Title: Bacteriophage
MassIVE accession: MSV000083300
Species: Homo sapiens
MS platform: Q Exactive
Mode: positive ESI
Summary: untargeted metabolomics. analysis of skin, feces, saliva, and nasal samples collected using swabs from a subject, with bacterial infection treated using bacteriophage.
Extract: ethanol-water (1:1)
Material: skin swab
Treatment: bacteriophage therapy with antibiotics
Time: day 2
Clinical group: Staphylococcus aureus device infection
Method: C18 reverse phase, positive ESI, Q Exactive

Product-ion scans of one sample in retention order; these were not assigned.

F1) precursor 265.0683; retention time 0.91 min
{"moz": [265.0697, 152.1545], "abundance": [100, 7]}

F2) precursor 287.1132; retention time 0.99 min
{"moz": [287.1142, 182.1542, 60.0561, 228.1592, 259.0851, 70.0656, 259.1580, 114.1026], "abundance": [100, 18, 11, 6, 5, 5, 5, 5]}

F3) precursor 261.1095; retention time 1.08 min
{"moz": [261.1087, 215.0594, 134.9971, 86.0965, 116.9862, 132.1016, 233.0708, 98.9751, 243.0547, 139.1084, 170.9507], "abundance": [100, 38, 29, 26, 24, 19, 19, 17, 16, 14, 12]}

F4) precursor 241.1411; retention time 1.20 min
{"moz": [241.1417, 223.0948, 181.0863, 125.0594, 165.0905, 167.0710, 128.9656, 137.0965], "abundance": [100, 10, 6, 6, 4, 4, 4, 4]}

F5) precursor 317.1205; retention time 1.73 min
{"moz": [317.1212, 102.0916, 103.8696], "abundance": [100, 12, 5]}

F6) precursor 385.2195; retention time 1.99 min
{"moz": [385.2250, 167.0703, 367.2107, 107.0494, 278.9262], "abundance": [100, 30, 13, 7, 6]}

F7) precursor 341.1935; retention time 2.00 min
{"moz": [341.1940, 281.1101, 89.0598, 323.1479, 281.1380, 103.0391, 230.1847, 105.0493, 95.8740, 221.0803, 87.0440, 55.9559, 50.9583], "abundance": [100, 18, 14, 12, 11, 9, 7, 7, 6, 6, 6, 5, 5]}

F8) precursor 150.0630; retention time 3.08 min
{"moz": [150.0627, 106.0365, 105.0333, 96.0522], "abundance": [100, 76, 22, 2]}

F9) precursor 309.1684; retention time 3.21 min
{"moz": [309.1679, 99.0440, 291.1960, 139.0756, 291.1589, 123.0802, 81.0702, 121.1011, 93.0699, 273.1848, 107.0856, 127.0752, 205.1238, 71.0496, 125.0962, 99.0806, 109.0647, 119.0857, 165.0911, 137.0965, 95.0493, 135.0802], "abundance": [100, 16, 15, 15, 12, 11, 11, 10, 10, 10, 10, 10, 9, 9, 9, 8, 8, 8, 8, 8, 7, 7]}

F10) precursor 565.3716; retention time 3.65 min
{"moz": [565.3771, 89.0599, 167.0704, 133.0860, 276.8370, 456.8911, 80.0548, 58.9829], "abundance": [100, 19, 12, 11, 8, 8, 6, 5]}

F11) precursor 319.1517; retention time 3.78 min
{"moz": [319.1517, 301.1802, 259.1669, 107.0857, 105.0334, 95.0857, 109.0651, 175.1120, 161.0960, 93.0699, 119.0852, 81.0699, 133.1010, 99.0806, 273.1838, 125.0965, 123.0805, 163.1106, 69.0701, 280.2803, 147.1169, 197.0108], "abundance": [100, 20, 19, 19, 16, 15, 15, 15, 13, 13, 13, 12, 12, 11, 10, 10, 10, 9, 9, 9, 9, 9]}

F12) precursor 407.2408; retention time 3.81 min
{"moz": [127.1117, 135.0804, 107.0858, 125.0962, 153.0916, 191.1051, 109.0648, 163.1116, 291.1566, 159.1168, 123.0802, 133.1014, 121.0649, 121.1015, 99.0441, 149.0964, 265.1406, 95.0490, 161.0967, 93.0700, 387.0322, 105.0699], "abundance": [100, 88, 87, 87, 85, 80, 74, 71, 64, 62, 61, 60, 58, 58, 56, 52, 52, 49, 48, 47, 45, 44]}

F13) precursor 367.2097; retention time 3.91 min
{"moz": [367.2107, 251.1257, 349.1994, 99.0443, 95.0859, 223.1335, 107.0857, 109.0648, 275.2007, 93.0702, 331.1932, 179.1066, 167.1066, 119.0855, 149.0963, 95.0495, 121.1013, 109.1015, 151.1122, 163.1120, 125.0962, 205.1231], "abundance": [100, 13, 13, 11, 9, 8, 8, 7, 7, 7, 6, 6, 6, 6, 6, 6, 5, 5, 5, 5, 5, 5]}

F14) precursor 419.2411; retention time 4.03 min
{"moz": [419.2376, 125.0956, 149.0956, 95.0853, 121.0644, 69.0336, 173.1327, 93.0696, 99.0438, 109.1010, 127.0751, 147.1165, 69.0702, 97.0646, 119.0860, 133.1006, 111.0801, 209.0782, 235.0843, 364.7789, 95.0493, 116.8616], "abundance": [100, 7, 5, 5, 4, 4, 4, 3, 3, 3, 3, 3, 3, 3, 3, 3, 3, 3, 3, 3, 3, 3]}

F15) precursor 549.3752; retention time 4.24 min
{"moz": [549.3793, 123.0415, 333.1675, 191.1049, 489.2530, 426.0184, 282.9817, 175.0315, 133.1007, 107.0858, 70.9002], "abundance": [100, 13, 12, 8, 7, 6, 6, 6, 6, 6, 5]}

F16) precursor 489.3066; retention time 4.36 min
{"moz": [489.3025, 125.0962, 127.1120, 163.1122, 119.0851, 147.1171, 99.0438, 133.1005, 107.0858, 95.0858, 149.0961, 109.0648, 123.0810, 109.1011, 145.1010, 121.1014, 135.1176, 65.9262, 437.9985, 69.0702, 221.1537, 91.0536], "abundance": [100, 14, 13, 9, 8, 8, 7, 7, 7, 7, 7, 7, 7, 6, 6, 6, 5, 5, 5, 5, 5, 5]}

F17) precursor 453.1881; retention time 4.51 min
{"moz": [453.1920, 109.1012, 95.0855, 67.0547, 83.0858, 145.1014, 81.0702, 149.0969, 435.3113, 137.1323, 93.0702, 69.0701, 149.0594, 121.1010, 156.0765, 97.1011, 151.0950, 107.0851, 163.1127, 165.1272, 123.1169, 90.9005], "abundance": [100, 15, 13, 12, 12, 11, 11, 9, 8, 8, 8, 8, 7, 7, 7, 7, 7, 6, 6, 6, 6, 6]}

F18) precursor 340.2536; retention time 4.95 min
{"moz": [340.2537, 298.2728, 149.0600, 81.0697, 95.0854, 69.0701, 280.2629, 137.0959, 222.2565, 169.2127, 57.0705, 60.0449], "abundance": [100, 4, 3, 2, 2, 2, 2, 2, 1, 1, 1, 1]}

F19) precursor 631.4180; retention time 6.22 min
{"moz": [631.4167, 57.0704, 71.0859, 89.0597, 611.5281, 328.8539, 456.1987, 377.1844, 140.8390, 71.0049], "abundance": [100, 10, 10, 9, 9, 8, 8, 8, 8, 6]}

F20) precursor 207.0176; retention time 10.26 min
{"moz": [115.9641, 133.9746, 184.0015, 165.9910, 156.9907, 116.9718], "abundance": [100, 42, 14, 8, 7, 6]}
